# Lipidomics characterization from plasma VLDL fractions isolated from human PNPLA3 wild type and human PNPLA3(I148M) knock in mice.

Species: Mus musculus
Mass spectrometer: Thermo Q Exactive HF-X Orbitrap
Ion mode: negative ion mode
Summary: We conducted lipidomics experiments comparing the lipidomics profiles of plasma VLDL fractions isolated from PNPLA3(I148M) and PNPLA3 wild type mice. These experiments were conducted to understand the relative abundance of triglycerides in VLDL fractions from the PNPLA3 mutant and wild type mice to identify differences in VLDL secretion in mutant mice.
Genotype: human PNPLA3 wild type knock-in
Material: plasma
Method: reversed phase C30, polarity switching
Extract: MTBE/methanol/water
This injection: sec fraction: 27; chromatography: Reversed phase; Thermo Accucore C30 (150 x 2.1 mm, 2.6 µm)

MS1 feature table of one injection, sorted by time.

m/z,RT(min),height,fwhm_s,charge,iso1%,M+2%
556.8710,12.20,3.4e5,25,-,-,-
522.9102,12.20,2.2e5,54,-,-,-
1054.5253,12.20,1.2e5,15,-,-,-
510.8656,12.20,1.0e5,27,-,-,-
245.9890,12.20,1.0e5,13,-,-,-
262.0750,12.20,9.1e4,4,-,-,-
481.4636,12.20,7.9e4,19,-,-,-
426.9312,12.20,7.5e4,5,-,-,-
458.8949,12.21,3.4e5,31,1,24,57
492.8562,12.21,3.1e5,31,-,-,-
508.8943,12.21,2.5e5,51,-,-,-
490.8589,12.21,2.3e5,38,-,-,-
944.5648,12.21,2.3e5,10,1,57,-
532.9319,12.21,2.0e5,18,-,-,-
570.8254,12.21,1.8e5,18,-,-,-
503.9071,12.21,1.6e5,32,-,-,-
576.8165,12.21,1.1e5,14,-,-,-
555.4986,12.21,9.3e4,27,-,-,-
496.9737,12.21,8.8e4,10,-,-,-
524.9076,12.21,7.6e4,9,-,-,-
448.9970,12.21,7.2e4,11,-,-,-
514.9218,12.23,3.0e5,24,1,17,-
466.9451,12.23,2.8e5,15,-,-,-
574.8199,12.23,2.2e5,18,-,-,-
548.8833,12.23,2.2e5,24,-,-,-
508.8692,12.23,2.0e5,23,-,-,-
566.8927,12.23,1.9e5,34,-,-,-
224.9791,12.23,1.5e5,27,-,-,-
507.2079,12.23,1.3e5,17,-,-,-
249.2138,12.23,1.2e5,16,-,-,-
722.6176,12.23,1.0e5,9,-,-,-
541.8621,12.23,1.0e5,24,-,-,-
249.1188,12.23,8.9e4,32,-,-,-
438.9499,12.23,8.1e4,12,-,-,-
498.9712,12.23,7.8e4,8,-,-,-
468.9168,12.23,7.6e4,9,-,-,-
781.6337,12.24,2.2e5,11,-,-,-
480.9610,12.24,2.2e5,55,-,-,-
427.9717,12.24,2.2e5,18,-,-,-
530.9348,12.24,1.9e5,32,-,-,-
470.9135,12.24,1.9e5,54,-,-,-
590.8328,12.24,1.7e5,25,-,-,-
504.8762,12.24,1.6e5,33,-,-,-
540.8340,12.24,1.6e5,29,-,-,-
236.1054,12.24,1.4e5,13,-,-,-
469.9459,12.24,1.2e5,8,-,-,-
357.2233,12.24,1.2e5,8,-,-,-
481.3330,12.24,1.2e5,12,-,-,-
496.8504,12.24,1.1e5,33,-,-,-
375.1645,12.24,9.1e4,14,-,-,-
488.8621,12.24,8.0e4,11,-,-,-
309.1712,12.24,7.8e4,5,-,-,-
338.1979,12.24,7.3e4,13,-,-,-
272.0505,12.26,3.0e5,13,-,-,-
300.0817,12.26,2.7e5,12,-,-,-
1025.2553,12.26,2.5e5,8,1,73,94
572.8225,12.26,2.1e5,31,-,-,-
357.1375,12.26,1.4e5,8,-,-,-
311.0977,12.26,1.4e5,9,-,-,-
344.1190,12.26,1.4e5,8,-,-,-
425.1413,12.26,1.3e5,9,-,-,-
439.1566,12.26,1.1e5,6,-,-,-
231.1101,12.26,1.0e5,12,-,-,-
428.9638,12.26,9.8e4,19,-,-,-
221.1544,12.26,9.5e4,19,-,-,-
456.1555,12.26,9.1e4,5,-,-,-
371.1687,12.26,8.8e4,7,-,-,-
256.9553,12.26,8.2e4,10,-,-,-
223.0286,12.26,7.6e4,8,-,-,-
244.1136,12.27,3.2e5,18,-,-,-
367.1354,12.27,2.9e5,14,-,-,-
287.0696,12.27,2.8e5,12,-,-,-
264.9345,12.27,2.7e5,7,-,-,-
357.0776,12.27,2.7e5,12,-,-,-
357.0826,12.27,2.4e5,6,-,-,-
699.6191,12.27,2.0e5,11,-,-,-
216.1180,12.27,1.7e5,9,-,-,-
355.1242,12.27,1.6e5,9,-,-,-
357.1521,12.27,1.5e5,11,-,-,-
412.1092,12.27,1.4e5,7,-,-,-
399.1500,12.27,1.4e5,13,-,-,-
226.9657,12.27,1.4e5,8,-,-,-
411.1620,12.27,1.3e5,7,-,-,-
441.1360,12.27,1.3e5,10,-,-,-
620.7994,12.27,1.1e5,24,-,-,-
343.1737,12.27,9.6e4,8,-,-,-
328.0767,12.27,9.5e4,6,-,-,-
918.6132,12.27,9.0e4,4,-,-,-
262.1238,12.27,8.5e4,7,-,-,-
257.1255,12.27,8.3e4,17,-,-,-
373.1350,12.27,7.7e4,9,-,-,-
836.5822,12.27,7.4e4,12,-,-,-
735.5835,12.29,3.4e5,5,1,45,29
400.1086,12.29,3.2e5,8,-,-,-
253.0889,12.29,2.1e5,6,-,-,-
328.9041,12.29,2.0e5,9,-,-,-
263.9855,12.29,1.8e5,11,-,-,-
314.1087,12.29,1.8e5,8,-,-,-
301.1148,12.29,1.7e5,9,-,-,-
375.1524,12.29,1.6e5,12,-,-,-
280.0902,12.29,1.6e5,11,-,-,-
453.1362,12.29,1.6e5,11,-,-,-
850.6330,12.29,1.5e5,8,-,-,-
397.1461,12.29,1.4e5,5,-,-,-
785.6491,12.29,1.4e5,7,-,-,-
469.1309,12.29,1.3e5,6,-,-,-
403.0931,12.29,1.2e5,10,-,-,-
812.6290,12.29,1.1e5,7,-,-,-
413.1413,12.29,1.0e5,6,-,-,-
370.1349,12.29,9.5e4,6,-,-,-
387.1143,12.29,9.4e4,9,-,-,-
345.1034,12.29,8.9e4,6,-,-,-
544.8275,12.29,8.5e4,11,-,-,-
241.0946,12.29,8.0e4,5,-,-,-
502.8812,12.29,7.7e4,18,-,-,-
381.1505,12.29,7.5e4,12,-,-,-
426.9850,12.29,7.2e4,7,-,-,-
471.1465,12.30,3.3e5,6,-,-,-
327.0925,12.30,2.8e5,9,-,-,-
204.9701,12.30,2.7e5,7,-,-,-
301.0769,12.30,2.4e5,8,-,-,-
429.1357,12.30,2.4e5,8,-,-,-
769.5728,12.30,2.2e5,7,-,-,-
356.1445,12.30,2.2e5,9,-,-,-
871.5369,12.30,2.2e5,7,1,72,-
292.0904,12.30,2.0e5,6,-,-,-
415.1571,12.30,1.8e5,7,-,-,-
762.6026,12.30,1.7e5,6,1,56,-
384.1143,12.30,1.7e5,8,-,-,-
383.1190,12.30,1.5e5,15,-,-,-
313.1134,12.30,1.4e5,9,-,-,-
280.9670,12.30,1.4e5,6,-,-,-
398.1298,12.30,1.3e5,8,-,-,-
473.2834,12.30,1.2e5,9,-,-,-
301.0405,12.30,1.1e5,6,-,-,-
622.7968,12.30,1.1e5,17,-,-,-
305.9961,12.30,1.0e5,5,-,-,-
330.8994,12.30,9.7e4,6,-,-,-
346.9973,12.30,9.5e4,13,-,-,-
237.0758,12.30,9.4e4,10,-,-,-
616.9829,12.30,9.4e4,9,-,-,-
430.0695,12.30,9.1e4,7,-,-,-
592.8299,12.30,8.3e4,11,-,-,-
373.0504,12.30,7.5e4,9,-,-,-
485.1622,12.31,3.0e5,8,-,-,-
428.1016,12.31,2.7e5,8,-,-,-
421.1097,12.31,1.7e5,10,-,-,-
356.1194,12.31,1.7e5,10,-,-,-
564.8958,12.31,1.5e5,22,-,-,-
278.1109,12.31,1.4e5,8,-,-,-
469.1674,12.31,1.4e5,9,-,-,-
795.5899,12.31,1.3e5,5,-,-,-
715.6136,12.31,1.3e5,6,-,-,-
811.5837,12.31,1.2e5,6,-,-,-
401.1414,12.31,1.2e5,8,-,-,-
365.1350,12.31,1.1e5,9,-,-,-
700.6218,12.31,1.0e5,6,-,-,-
316.0767,12.31,9.3e4,11,-,-,-
414.1388,12.31,9.0e4,5,-,-,-
393.1299,12.31,8.9e4,6,-,-,-
269.1401,12.31,8.8e4,14,-,-,-
353.1082,12.31,8.7e4,8,-,-,-
428.1404,12.31,8.7e4,6,-,-,-
397.0962,12.31,8.3e4,9,-,-,-
562.9431,12.31,8.0e4,5,-,-,-
262.9895,12.31,7.5e4,10,-,-,-
212.9878,12.31,7.3e4,7,-,-,-
413.0911,12.33,3.2e5,10,-,-,-
808.5352,12.33,2.8e5,7,1,51,-
342.0536,12.33,2.7e5,8,-,-,-
238.0082,12.33,2.3e5,10,-,-,-
458.9558,12.33,2.2e5,7,-,-,-
519.9197,12.33,2.0e5,25,-,-,-
385.1347,12.33,2.0e5,11,-,-,-
316.9482,12.33,1.8e5,12,-,-,-
876.5268,12.33,1.3e5,7,-,-,-
369.0670,12.33,9.1e4,11,-,-,-
852.9656,12.33,8.8e4,17,-,-,-
257.9393,12.34,1.7e5,11,-,-,-
528.8143,12.34,1.2e5,25,-,-,-
551.8841,12.34,1.1e5,20,-,-,-
539.8653,12.34,1.0e5,36,-,-,-
582.8439,12.34,8.5e4,13,-,-,-
212.8814,12.36,3.3e5,5,-,-,-
542.8557,12.36,2.7e5,27,-,-,-
362.8761,12.36,2.4e5,5,-,-,-
303.9143,12.36,2.0e5,8,-,-,-
526.8169,12.36,1.4e5,11,-,-,-
285.9090,12.36,1.4e5,9,-,-,-
250.9805,12.36,1.2e5,11,-,-,-
524.8203,12.36,1.1e5,26,-,-,-
558.8686,12.36,1.1e5,31,-,-,-
600.8540,12.36,1.0e5,32,-,-,-
358.0853,12.36,9.6e4,12,-,-,-
517.0297,12.36,8.1e4,9,-,-,-
250.1599,12.36,7.7e4,26,-,-,-
247.7942,12.36,7.5e4,9,-,-,-
584.8411,12.38,2.7e5,22,-,-,-
506.8719,12.38,2.5e5,26,-,-,-
494.8530,12.38,2.3e5,26,-,-,-
